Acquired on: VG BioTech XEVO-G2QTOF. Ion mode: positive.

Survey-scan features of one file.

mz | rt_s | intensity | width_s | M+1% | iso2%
184.983 | 738 | 2.8e2 | 10 | - | -
139.987 | 738 | 1.7e2 | 7 | - | -
129.064 | 738 | 1.6e2 | 5 | - | -
354.403 | 739 | 3.5e2 | 5 | - | -
112.014 | 739 | 1.9e2 | 7 | - | -
289.149 | 739 | 1.5e2 | 8 | - | -
391.278 | 739 | 1.1e2 | 8 | - | -
110.524 | 740 | 1.6e2 | 4 | - | -
363.155 | 740 | 3.3e2 | 5 | - | -
98.513 | 740 | 1.3e2 | 8 | - | -
171.149 | 741 | 3.7e2 | 11 | - | -
111.022 | 741 | 2.1e2 | 3 | - | -
365.169 | 741 | 2.5e2 | 10 | - | -
136.021 | 741 | 1.3e2 | 5 | - | -
189.959 | 741 | 1.2e2 | 4 | - | -
226.183 | 742 | 2.9e2 | 5 | - | -
353.207 | 742 | 2.0e2 | 6 | - | -
425.152 | 742 | 1.5e2 | 19 | - | -
383.175 | 742 | 1.1e2 | 8 | - | -
409.172 | 742 | 1.1e2 | 7 | - | -
369.194 | 742 | 1.0e2 | 11 | - | -
275.124 | 742 | 1.6e2 | 12 | - | -
170.097 | 742 | 1.6e2 | 27 | - | -
112.018 | 742 | 1.1e2 | 7 | - | -
202.184 | 744 | 3.3e2 | 6 | - | -
536.166 | 745 | 3.8e2 | 11 | - | -
233.079 | 745 | 2.8e2 | 5 | - | -
102.124 | 746 | 3.3e2 | 5 | - | -
569.370 | 746 | 2.3e2 | 5 | - | -
202.175 | 746 | 2.2e2 | 7 | - | -
100.076 | 746 | 1.5e2 | 11 | - | -
223.988 | 746 | 1.3e2 | 9 | - | -
143.127 | 746 | 1.2e2 | 16 | - | -
429.227 | 746 | 1.2e2 | 6 | - | -
200.994 | 746 | 1.9e2 | 5 | - | -
381.155 | 746 | 1.5e2 | 7 | - | -
383.190 | 746 | 1.4e2 | 6 | - | -
129.066 | 746 | 1.2e2 | 5 | - | -
399.172 | 746 | 1.1e2 | 12 | - | -
146.979 | 747 | 3.2e2 | 5 | - | -
351.188 | 747 | 2.9e2 | 9 | - | -
537.171 | 747 | 1.7e2 | 5 | - | -
138.993 | 748 | 3.5e2 | 2 | - | -
184.983 | 748 | 3.3e2 | 9 | - | -
207.163 | 748 | 1.6e2 | 8 | - | -
335.193 | 748 | 3.0e2 | 6 | - | -
350.182 | 748 | 1.7e2 | 9 | - | -
537.157 | 748 | 1.5e2 | 8 | - | -
569.383 | 748 | 1.1e2 | 5 | - | -
236.139 | 749 | 3.1e2 | 3 | - | -
171.153 | 749 | 2.8e2 | 6 | - | -
158.121 | 749 | 2.6e2 | 9 | - | -
180.989 | 749 | 2.4e2 | 6 | - | -
399.203 | 749 | 1.2e2 | 5 | - | -
538.172 | 750 | 1.4e2 | 9 | - | -
379.151 | 750 | 1.2e2 | 8 | - | -
236.968 | 750 | 1.9e2 | 4 | - | -
560.099 | 751 | 1.2e2 | 4 | - | -
367.192 | 752 | 3.0e2 | 10 | - | -
289.147 | 752 | 2.4e2 | 7 | - | -
381.166 | 752 | 1.8e2 | 8 | - | -
236.963 | 753 | 3.3e2 | 12 | - | -
226.176 | 753 | 2.4e2 | 8 | - | -
233.078 | 753 | 1.6e2 | 3 | - | -
187.121 | 753 | 1.6e2 | 6 | - | -
200.165 | 753 | 1.4e2 | 13 | - | -
351.194 | 754 | 3.7e2 | 9 | - | -
354.405 | 754 | 3.0e2 | 5 | - | -
231.102 | 754 | 1.4e2 | 10 | - | -
130.158 | 754 | 3.9e2 | 12 | - | -
287.885 | 754 | 1.2e2 | 6 | - | -
363.165 | 754 | 1.1e2 | 5 | - | -
254.155 | 755 | 3.2e2 | 2 | - | -
365.170 | 755 | 2.8e2 | 10 | - | -
149.022 | 755 | 1.7e2 | 5 | - | -
212.132 | 755 | 1.0e2 | 3 | - | -
170.100 | 755 | 1.6e2 | 8 | - | -
103.956 | 755 | 1.2e2 | 4 | - | -
200.994 | 755 | 1.1e2 | 3 | - | -
226.180 | 756 | 3.5e2 | 9 | - | -
236.142 | 756 | 2.7e2 | 3 | - | -
187.126 | 756 | 1.7e2 | 11 | - | -
139.987 | 756 | 1.2e2 | 4 | - | -
112.086 | 757 | 4.2e2 | 11 | - | -
335.197 | 757 | 3.7e2 | 10 | - | -
171.150 | 757 | 3.0e2 | 8 | - | -
353.215 | 757 | 1.6e2 | 6 | - | -
367.176 | 757 | 1.5e2 | 6 | - | -
139.965 | 757 | 1.4e2 | 5 | - | -
115.087 | 757 | 1.2e2 | 6 | - | -
349.179 | 757 | 3.8e2 | 8 | - | -
233.075 | 757 | 1.6e2 | 10 | - | -
429.005 | 757 | 1.5e2 | 7 | - | -
363.146 | 757 | 1.2e2 | 8 | - | -
321.132 | 757 | 1.1e2 | 14 | - | -
171.148 | 758 | 3.6e2 | 15 | - | -
187.120 | 758 | 1.3e2 | 5 | - | -
102.074 | 758 | 1.3e2 | 9 | - | -
138.993 | 758 | 3.0e2 | 5 | - | -
212.124 | 758 | 1.4e2 | 5 | - | -
381.170 | 758 | 1.1e2 | 5 | - | -
235.184 | 758 | 1.1e2 | 5 | - | -
240.161 | 759 | 3.8e2 | 7 | - | -
170.095 | 759 | 1.9e2 | 8 | - | -
231.098 | 759 | 1.6e2 | 9 | - | -
122.926 | 759 | 1.1e2 | 8 | - | -
399.193 | 759 | 1.0e2 | 4 | - | -
110.517 | 761 | 2.6e2 | 5 | - | -
180.988 | 761 | 2.1e2 | 6 | - | -
236.150 | 761 | 1.4e2 | 7 | - | -
189.959 | 761 | 1.2e2 | 9 | - | -
397.173 | 761 | 1.3e2 | 4 | - | -
379.159 | 761 | 1.2e2 | 7 | - | -
198.148 | 762 | 2.5e2 | 9 | - | -
337.208 | 762 | 1.2e2 | 6 | - | -
363.166 | 762 | 1.1e2 | 4 | - | -
191.960 | 762 | 1.3e2 | 5 | - | -
234.964 | 763 | 2.9e2 | 7 | - | -
353.208 | 763 | 2.0e2 | 9 | - | -
100.074 | 763 | 1.5e2 | 6 | - | -
180.992 | 764 | 2.5e2 | 7 | - | -
200.997 | 764 | 1.8e2 | 11 | - | -
146.978 | 765 | 4.0e2 | 7 | - | -
335.192 | 765 | 3.2e2 | 3 | - | -
226.012 | 767 | 4.1e2 | 6 | - | -
449.111 | 767 | 3.9e2 | 6 | - | -
181.992 | 767 | 3.5e2 | 6 | - | -
181.983 | 767 | 1.7e2 | 7 | - | -
91.007 | 769 | 2.8e2 | 4 | - | -
153.959 | 769 | 2.6e2 | 5 | - | -
117.958 | 769 | 2.3e2 | 4 | - | -
180.987 | 769 | 1.4e2 | 8 | - | -
99.513 | 770 | 2.5e2 | 4 | - | -
153.124 | 770 | 1.5e2 | 8 | - | -
236.952 | 770 | 1.2e2 | 3 | - | -
747.127 | 770 | 1.2e2 | 3 | - | -
158.985 | 770 | 3.7e2 | 5 | - | -
154.966 | 770 | 3.3e2 | 8 | - | -
224.995 | 770 | 2.1e2 | 6 | - | -
125.964 | 770 | 1.8e2 | 3 | - | -
178.992 | 771 | 4.2e2 | 4 | - | -
137.962 | 771 | 2.8e2 | 5 | - | -
125.985 | 771 | 1.5e2 | 5 | - | -
180.008 | 771 | 1.2e2 | 5 | - | -
130.046 | 771 | 1.2e2 | 5 | - | -
354.926 | 771 | 2.1e2 | 6 | - | -
153.009 | 771 | 1.4e2 | 4 | - | -
763.139 | 771 | 1.3e2 | 3 | - | -
289.979 | 771 | 1.3e2 | 3 | - | -
115.960 | 771 | 1.1e2 | 3 | - | -
341.895 | 771 | 1.1e2 | 5 | - | -
171.994 | 772 | 1.6e2 | 4 | - | -
143.963 | 772 | 1.3e2 | 2 | - | -
252.463 | 772 | 1.3e2 | 4 | - | -
158.003 | 772 | 3.1e2 | 2 | - | -
140.951 | 772 | 2.6e2 | 3 | - | -
128.952 | 772 | 2.5e2 | 4 | - | -
125.969 | 772 | 1.5e2 | 4 | - | -
199.992 | 772 | 1.4e2 | 3 | - | -
282.910 | 773 | 2.9e2 | 2 | - | -
127.971 | 773 | 1.9e2 | 3 | - | -
200.972 | 773 | 1.5e2 | 5 | - | -
193.004 | 773 | 1.2e2 | 4 | - | -
151.984 | 773 | 1.2e2 | 2 | - | -
167.979 | 773 | 1.8e2 | 3 | - | -
108.959 | 773 | 1.6e2 | 2 | - | -
300.897 | 773 | 1.6e2 | 1 | - | -
174.956 | 773 | 4.1e2 | 3 | - | -
137.965 | 773 | 1.3e2 | 2 | - | -
156.962 | 773 | 1.2e2 | 3 | - | -
158.965 | 774 | 4.0e2 | 4 | - | -
241.881 | 774 | 2.9e2 | 2 | - | -
176.952 | 774 | 2.8e2 | 2 | - | -
258.916 | 774 | 2.0e2 | 2 | - | -
257.916 | 774 | 1.5e2 | 1 | - | -
249.913 | 775 | 2.8e2 | 2 | - | -
113.961 | 775 | 2.2e2 | 2 | - | -
356.836 | 775 | 2.1e2 | 1 | - | -
90.508 | 775 | 3.2e2 | 1 | - | -
139.469 | 775 | 1.8e2 | 1 | - | -
286.907 | 775 | 1.8e2 | 2 | - | -
160.983 | 775 | 2.6e2 | 2 | - | -
286.903 | 775 | 1.8e2 | 4 | - | -
158.007 | 775 | 1.4e2 | 3 | - | -
253.902 | 775 | 1.3e2 | 2 | - | -
341.807 | 775 | 3.4e2 | 4 | - | -
353.828 | 775 | 2.3e2 | 1 | - | -
356.846 | 775 | 1.4e2 | 1 | - | -
199.975 | 775 | 1.4e2 | 2 | - | -
124.955 | 775 | 1.3e2 | 7 | - | -
413.738 | 775 | 1.0e2 | 1 | - | -
149.986 | 775 | 4.3e2 | 5 | - | -
354.839 | 775 | 4.0e2 | 1 | - | -
243.882 | 775 | 1.8e2 | 1 | - | -
283.910 | 775 | 1.8e2 | 4 | - | -
239.888 | 775 | 1.5e2 | 5 | - | -
159.983 | 775 | 1.3e2 | 2 | - | -
224.992 | 776 | 2.0e2 | 6 | - | -
166.985 | 776 | 1.9e2 | 6 | - | -
150.987 | 776 | 1.4e2 | 2 | - | -
